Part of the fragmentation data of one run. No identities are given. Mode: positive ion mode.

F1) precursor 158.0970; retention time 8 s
158.0969=65.4
153.9564=8.5
146.9620=14.2
141.0186=7.9
135.9458=10.7
128.9514=19.3
125.0031=100.0
111.9691=9.1
106.9927=45.9
97.0084=62.5
78.9980=15.2
72.9381=12.6
55.9354=72.5
53.0396=8.7

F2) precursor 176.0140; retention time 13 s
176.0143=10.2
158.0034=24.0
153.9562=7.9
146.9617=19.6
135.9458=9.3
128.9512=24.1
125.0030=100.0
107.9510=5.2
106.9926=46.1
97.0083=46.1
88.9693=6.9
78.9978=10.1
72.9380=7.8
55.9354=43.4

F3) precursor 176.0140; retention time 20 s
176.0141=10.7
158.0033=27.2
153.9565=8.0
146.9616=24.0
135.9459=11.8
128.9512=26.6
125.9617=5.2
125.0031=100.0
106.9926=53.9
97.0084=47.5
88.9693=7.5
78.9979=11.8
72.9380=6.2
55.9354=43.2

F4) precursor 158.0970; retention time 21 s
158.0969=58.3
153.9566=5.5
146.9617=11.8
141.0183=5.8
135.9458=8.6
128.9513=14.5
125.0031=100.0
111.9689=8.4
106.9927=44.8
97.0084=60.8
78.9980=15.4
72.9381=9.0
55.9354=52.1
53.0396=6.6

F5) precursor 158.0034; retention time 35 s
153.9565=4.0
146.9617=7.3
135.9458=5.9
128.9512=11.5
125.0030=100.0
111.9691=7.8
106.9926=50.9
97.0084=62.0
95.0498=4.1
78.9979=14.8
72.9380=5.4
70.9427=5.6
55.9354=38.7
53.0395=6.8

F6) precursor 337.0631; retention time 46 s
337.0626=100.0
279.0558=12.1
233.0513=3.0
221.0891=3.5
221.0515=3.3
204.0250=18.1
203.0780=5.2
175.0461=5.3
146.0191=6.8
138.0530=5.1
132.0035=16.7
72.0816=3.6
68.8970=3.2
62.9825=7.0

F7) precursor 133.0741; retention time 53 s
92.0599=4.1
91.0590=100.0
90.0557=59.5
88.0596=5.0

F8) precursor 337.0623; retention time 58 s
337.0624=100.0
279.0571=10.1
233.0523=2.4
217.0561=2.8
204.0249=14.5
203.0777=5.4
178.0094=3.1
175.0462=5.3
160.0347=2.6
146.0192=4.2
138.0531=3.4
132.0034=13.1
72.0817=2.5
62.9828=8.3

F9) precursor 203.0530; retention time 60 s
203.0526=100.0
132.0654=6.0
116.0714=10.3
102.0556=6.2
84.0815=7.6
71.0611=4.9
70.0659=12.0
60.0454=5.8
56.0504=5.2

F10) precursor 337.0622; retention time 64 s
337.0624=100.0
293.0254=2.3
279.0567=6.4
247.0676=2.4
233.0523=2.5
204.0251=12.7
203.0773=5.5
178.0092=3.2
175.0461=4.6
160.0335=2.1
146.0190=5.1
138.0524=3.4
132.0039=14.3
62.9827=6.3

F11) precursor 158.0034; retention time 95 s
125.0030=100.0
106.9926=41.1
97.0084=66.4
78.9978=13.8
55.9353=10.6
53.0397=7.1

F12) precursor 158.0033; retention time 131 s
128.9511=4.1
125.0030=100.0
111.9694=5.6
106.9926=43.7
97.0083=64.3
95.0498=4.3
78.9979=13.9
55.9354=14.8
53.0395=6.4

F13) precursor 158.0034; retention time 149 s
128.9511=5.8
125.0030=100.0
111.9691=5.8
106.9926=48.5
97.0084=60.5
95.0499=4.7
78.9979=15.1
70.9427=4.2
55.9354=15.9
53.0396=6.6

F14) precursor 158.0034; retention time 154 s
146.9615=4.2
128.9513=5.5
125.0030=100.0
111.9687=5.5
106.9926=44.6
97.0083=63.8
78.9978=16.6
70.9427=4.3
55.9354=17.9
53.0396=6.3

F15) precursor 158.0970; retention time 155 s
158.0968=41.4
141.0184=4.8
128.9512=6.4
125.0030=100.0
111.9689=5.5
106.9926=45.8
97.0083=55.8
95.0499=4.0
78.9978=14.2
55.9354=22.7
53.0395=6.6

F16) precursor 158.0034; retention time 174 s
125.0030=100.0
111.9689=6.0
106.9926=43.1
97.0083=57.0
78.9978=13.2
55.9353=15.7
53.0395=6.6

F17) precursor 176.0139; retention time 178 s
176.0139=13.5
158.0034=22.8
146.9615=5.6
135.9459=5.2
128.9514=10.0
125.0030=100.0
106.9926=46.4
97.0083=49.3
78.9980=10.0
55.9354=16.1

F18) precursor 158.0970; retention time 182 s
158.0968=41.2
128.9510=6.2
125.0031=100.0
111.9689=6.3
106.9926=44.8
97.0084=58.9
78.9979=11.7
70.9427=4.7
55.9354=24.0
53.0396=7.7

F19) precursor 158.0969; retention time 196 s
158.0968=40.9
146.9616=5.8
141.0188=4.1
135.9457=4.7
128.9512=8.9
125.0029=100.0
111.9688=7.6
106.9925=45.1
97.0083=62.6
95.0499=4.2
78.9978=15.8
55.9353=26.1
53.0395=6.2

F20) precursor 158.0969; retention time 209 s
158.0967=38.4
146.9617=6.5
141.0182=5.4
135.9454=4.4
129.9793=4.3
128.9511=7.6
125.0029=100.0
111.9688=6.4
106.9925=46.2
97.0083=66.4
95.0498=4.0
78.9978=13.1
55.9353=25.1
53.0395=5.4

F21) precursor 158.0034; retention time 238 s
128.9513=5.8
125.0030=100.0
111.9687=6.5
106.9926=43.6
97.0084=60.5
78.9979=14.1
55.9354=18.4
53.0396=5.3

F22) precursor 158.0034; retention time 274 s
148.0190=5.1
130.0082=4.0
125.0029=100.0
106.9926=45.7
97.0083=64.8
78.9979=14.5
55.9354=8.4

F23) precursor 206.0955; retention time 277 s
189.0744=100.0
171.0637=4.1
160.0958=8.6
147.0639=65.3
146.0603=18.5
145.0845=14.2
133.0845=5.1
119.0690=17.3
118.0658=5.3

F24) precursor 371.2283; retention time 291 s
371.2273=54.2
177.1125=16.6
133.0864=39.0
117.8556=7.5
89.0605=100.0

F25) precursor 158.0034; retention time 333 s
148.0187=13.2
130.0083=6.5
125.0030=100.0
106.9926=50.6
97.0084=65.3
78.9979=15.0
55.9353=4.7

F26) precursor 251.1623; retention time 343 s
251.1626=100.0
96.8877=6.0
59.0498=13.2

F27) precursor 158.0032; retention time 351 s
148.0188=12.7
141.0183=4.8
130.0081=12.8
125.0030=100.0
120.0241=7.9
106.9926=46.9
97.0084=64.4
78.9980=14.9

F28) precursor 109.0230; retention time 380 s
93.9679=26.2
81.0706=38.5
68.0505=31.5
67.0552=100.0
65.9242=26.3

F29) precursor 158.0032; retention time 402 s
148.0188=12.2
130.0084=9.1
125.0030=100.0
120.0242=7.3
106.9927=41.2
97.0083=66.5
78.9978=14.2

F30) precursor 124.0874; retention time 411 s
124.0873=100.0
112.0399=60.6
96.0449=25.5
81.0028=11.3

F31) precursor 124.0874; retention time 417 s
124.0874=100.0
121.0945=10.6
112.0399=64.6
96.0449=37.3

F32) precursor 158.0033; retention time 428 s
148.0187=17.1
141.0186=4.6
130.0085=12.6
125.0030=100.0
120.0241=9.8
106.9926=48.6
97.0083=75.5
78.9979=19.0
55.9353=4.1

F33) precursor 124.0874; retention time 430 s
124.0876=100.0
112.0395=54.3
112.0333=10.5
96.0454=25.3

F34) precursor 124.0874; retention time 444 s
124.0874=100.0
112.0399=65.9
96.0452=36.6
61.9000=8.4
59.9740=8.4

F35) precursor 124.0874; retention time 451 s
124.0872=100.0
112.0397=55.1
110.9799=8.6
96.0450=22.9

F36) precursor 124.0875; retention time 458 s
124.0874=100.0
112.0400=53.8
96.0454=28.7

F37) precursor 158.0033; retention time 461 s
158.0036=4.4
148.0189=14.9
130.0086=8.2
125.0030=100.0
120.0241=6.2
106.9926=45.1
102.0922=4.1
97.0083=71.7
78.9979=17.2

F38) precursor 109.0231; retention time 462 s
81.0708=28.8
68.0503=14.3
67.0552=100.0
55.0549=15.5

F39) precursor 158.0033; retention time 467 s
158.0037=4.1
148.0189=17.5
130.0082=12.5
125.0030=100.0
120.0243=7.4
106.9926=42.1
97.0084=64.5
78.9979=13.4

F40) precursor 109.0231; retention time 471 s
99.8893=32.7
67.0551=100.0

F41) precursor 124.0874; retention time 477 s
124.0875=100.0
112.0401=38.1
96.0451=21.9
68.0504=7.9
68.0080=7.4

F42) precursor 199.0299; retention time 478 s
176.0140=25.0
158.0032=55.3
148.0187=10.8
146.9615=4.5
130.0084=10.5
128.9513=10.3
125.0030=100.0
106.9926=62.2
100.0763=4.9
97.0084=34.6
78.9979=13.1
74.0974=30.3
55.9354=9.8

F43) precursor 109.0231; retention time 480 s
107.0195=47.3
68.0504=56.2
67.0552=100.0

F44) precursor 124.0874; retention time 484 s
124.0873=100.0
112.0399=45.2
96.0452=19.7
73.9046=9.1

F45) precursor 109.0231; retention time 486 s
81.0707=43.6
72.9381=65.6
68.0506=76.2
67.0551=100.0
66.9907=36.3
63.0008=34.7

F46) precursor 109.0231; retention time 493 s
68.0503=66.4
67.0551=100.0

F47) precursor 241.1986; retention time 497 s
241.1986=23.6
200.2010=12.0
116.0529=23.0
93.0374=100.0
81.0708=4.2
75.0269=38.5
57.0707=11.5

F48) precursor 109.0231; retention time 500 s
81.0710=58.1
72.9380=43.5
68.0502=47.5
67.0551=100.0

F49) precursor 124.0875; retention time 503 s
124.0874=100.0
112.0399=48.7
96.0455=9.3
65.0678=6.4

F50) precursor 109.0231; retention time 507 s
72.9381=44.8
68.0506=59.6
67.0551=100.0
54.0292=37.7

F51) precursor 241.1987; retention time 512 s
241.1991=23.7
200.2018=6.3
116.0531=15.8
93.0374=100.0
75.0269=44.7
57.0708=6.5

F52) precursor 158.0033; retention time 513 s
148.0188=17.2
141.0187=5.3
130.0084=15.4
125.0030=100.0
120.0241=11.6
106.9926=49.9
97.0084=71.6
78.9977=16.9
55.9353=4.6

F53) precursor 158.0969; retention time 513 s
158.0969=100.0
148.0191=15.1
141.0185=6.8
130.0083=11.1
125.0030=81.8
120.0240=6.6
112.0762=4.0
106.9926=38.1
97.0084=55.9
78.9979=12.5
55.9352=3.8

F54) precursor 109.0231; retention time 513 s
107.0574=34.3
87.0050=38.2
68.0504=98.0
67.0553=100.0

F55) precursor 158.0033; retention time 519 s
158.0037=4.1
148.0190=15.6
141.0187=4.1
130.0082=13.4
125.0030=100.0
120.0239=10.9
106.9926=43.0
97.0083=61.8
78.9978=16.2

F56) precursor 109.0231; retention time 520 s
72.9381=43.8
68.0503=80.0
67.0550=100.0

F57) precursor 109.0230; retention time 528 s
90.9487=36.7
68.0504=56.3
67.0549=100.0

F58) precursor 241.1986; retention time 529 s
241.1985=23.4
200.2021=9.0
116.0531=23.0
115.0577=4.0
93.0374=100.0
81.0708=4.1
75.0269=37.6
62.9907=4.3

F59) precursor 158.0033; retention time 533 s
148.0187=20.0
130.0084=11.6
125.0030=100.0
120.0239=10.6
106.9926=54.9
97.0083=68.1
78.9979=18.4
67.9844=7.0

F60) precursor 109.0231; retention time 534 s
87.0048=70.9
71.9411=41.2
68.0505=79.4
67.0550=100.0
65.9867=39.0

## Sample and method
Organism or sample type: Mus musculus
MS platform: Q Exactive
Preparation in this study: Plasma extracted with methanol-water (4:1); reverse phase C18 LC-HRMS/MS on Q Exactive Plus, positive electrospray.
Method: C18 positive, Q Exactive Plus
Extract: methanol-water (4:1)
Strain: C57Bl/6j
Treatment: control diet
Material: blood plasma
Health: healthy
Title: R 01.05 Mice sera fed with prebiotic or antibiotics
